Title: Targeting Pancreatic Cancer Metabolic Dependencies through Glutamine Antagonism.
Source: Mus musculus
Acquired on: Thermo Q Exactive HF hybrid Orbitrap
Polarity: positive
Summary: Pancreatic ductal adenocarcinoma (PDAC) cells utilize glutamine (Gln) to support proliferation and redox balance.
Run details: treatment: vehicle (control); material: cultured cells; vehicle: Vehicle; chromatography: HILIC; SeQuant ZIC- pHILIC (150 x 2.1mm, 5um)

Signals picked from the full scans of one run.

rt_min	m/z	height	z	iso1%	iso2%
25.02	78.061	1.4e5	-	-	-
25.02	121.984	3.6e4	-	-	-
25.02	487.636	3.4e4	-	-	-
25.04	253.059	3.6e4	-	-	-
25.04	168.970	3.5e4	-	-	-
25.04	709.931	3.2e4	-	-	-
25.06	78.059	9.7e4	-	-	-
25.06	128.851	6.2e4	-	-	-
25.06	142.948	3.8e4	-	-	-
25.08	128.981	1.8e5	-	-	-
25.08	104.107	6.7e4	-	-	-
25.10	136.062	5.5e4	-	-	-
25.10	140.971	5.5e4	-	-	-
25.10	146.165	3.9e4	-	-	-
25.12	128.928	1.7e5	-	-	-
25.14	130.159	4.4e4	-	-	-
25.16	78.059	5.9e4	-	-	-
25.18	121.953	6.3e4	-	-	-
25.18	121.930	3.6e4	-	-	-
25.20	128.981	1.2e5	-	-	-
25.20	121.966	8.7e4	-	-	-
25.20	75.100	5.0e4	-	-	-
25.27	212.151	3.2e4	-	-	-
25.27	78.047	3.1e4	-	-	-
25.29	111.092	8.5e4	-	-	-
25.36	113.108	1.1e5	-	-	-
25.36	139.123	7.0e4	-	-	-
25.36	228.006	4.0e4	-	-	-
25.36	115.123	3.4e4	-	-	-
25.38	121.951	3.2e4	-	-	-
25.41	212.150	4.1e4	-	-	-
25.50	186.912	4.5e4	-	-	-
25.55	164.930	5.1e4	-	-	-
25.55	212.040	4.1e4	-	-	-
25.55	228.196	3.2e4	-	-	-
25.57	121.966	1.1e5	-	-	-
25.57	212.152	4.6e4	-	-	-
25.57	226.904	3.9e4	-	-	-
25.59	396.847	7.0e4	-	-	-
25.59	462.818	3.4e4	-	-	-
